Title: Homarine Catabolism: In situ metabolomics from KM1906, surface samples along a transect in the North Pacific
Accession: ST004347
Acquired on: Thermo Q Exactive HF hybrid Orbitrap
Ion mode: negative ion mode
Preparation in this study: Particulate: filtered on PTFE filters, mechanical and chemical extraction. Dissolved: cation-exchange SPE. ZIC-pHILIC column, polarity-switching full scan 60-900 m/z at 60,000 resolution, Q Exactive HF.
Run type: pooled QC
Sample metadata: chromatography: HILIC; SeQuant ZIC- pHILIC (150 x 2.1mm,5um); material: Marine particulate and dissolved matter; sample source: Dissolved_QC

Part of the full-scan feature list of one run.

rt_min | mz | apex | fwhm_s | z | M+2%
0.09 | 136.051 | 3.2e5 | 4 | - | -
0.09 | 122.035 | 2.6e5 | 7 | - | -
0.09 | 65.997 | 2.5e5 | 5 | - | -
0.09 | 96.008 | 1.5e5 | 8 | - | -
0.09 | 84.044 | 8.2e4 | 7 | - | -
0.10 | 98.024 | 2.7e5 | 5 | - | -
0.10 | 114.019 | 1.2e5 | 15 | - | -
0.10 | 100.039 | 1.1e5 | 17 | - | -
0.12 | 101.980 | 2.1e5 | 3 | - | -
0.12 | 80.011 | 1.8e5 | 24 | - | -
0.13 | 123.056 | 2.4e5 | 7 | - | -
0.13 | 131.035 | 2.2e5 | 7 | - | -
0.13 | 133.051 | 2.0e5 | 5 | - | -
0.13 | 171.067 | 1.8e5 | 7 | - | -
0.13 | 162.067 | 1.2e5 | 5 | - | -
0.13 | 227.381 | 1.2e5 | 6 | - | -
0.13 | 117.091 | 1.2e5 | 4 | - | -
0.13 | 147.067 | 1.2e5 | 7 | - | -
0.15 | 207.945 | 9.1e4 | 11 | - | -
0.15 | 146.097 | 9.0e4 | 32 | - | -
0.16 | 82.040 | 3.2e5 | 7 | - | -
0.20 | 61.001 | 3.2e5 | 13 | - | -
0.20 | 61.018 | 3.0e5 | 10 | - | -
0.20 | 135.035 | 1.1e5 | 33 | - | -
0.20 | 61.970 | 8.5e4 | 8 | - | -
0.20 | 123.550 | 5.3e4 | 20 | - | -
0.21 | 117.091 | 1.9e5 | 26 | - | -
0.24 | 283.630 | 6.7e4 | 32 | - | -
0.24 | 313.932 | 5.4e4 | 15 | - | -
0.26 | 239.140 | 9.2e4 | 10 | - | -
0.28 | 61.036 | 6.6e4 | 21 | - | -
0.29 | 300.905 | 5.8e4 | 7 | - | -
0.32 | 227.373 | 1.1e5 | 5 | - | -
0.34 | 113.060 | 6.1e4 | 9 | - | -
0.35 | 96.008 | 6.3e4 | 23 | - | -
0.35 | 157.086 | 4.7e4 | 9 | - | -
0.37 | 154.947 | 2.5e5 | 11 | - | -
0.37 | 155.071 | 4.4e4 | 9 | - | -
0.40 | 109.941 | 9.2e4 | 82 | - | -
0.40 | 227.367 | 7.0e4 | 6 | - | -
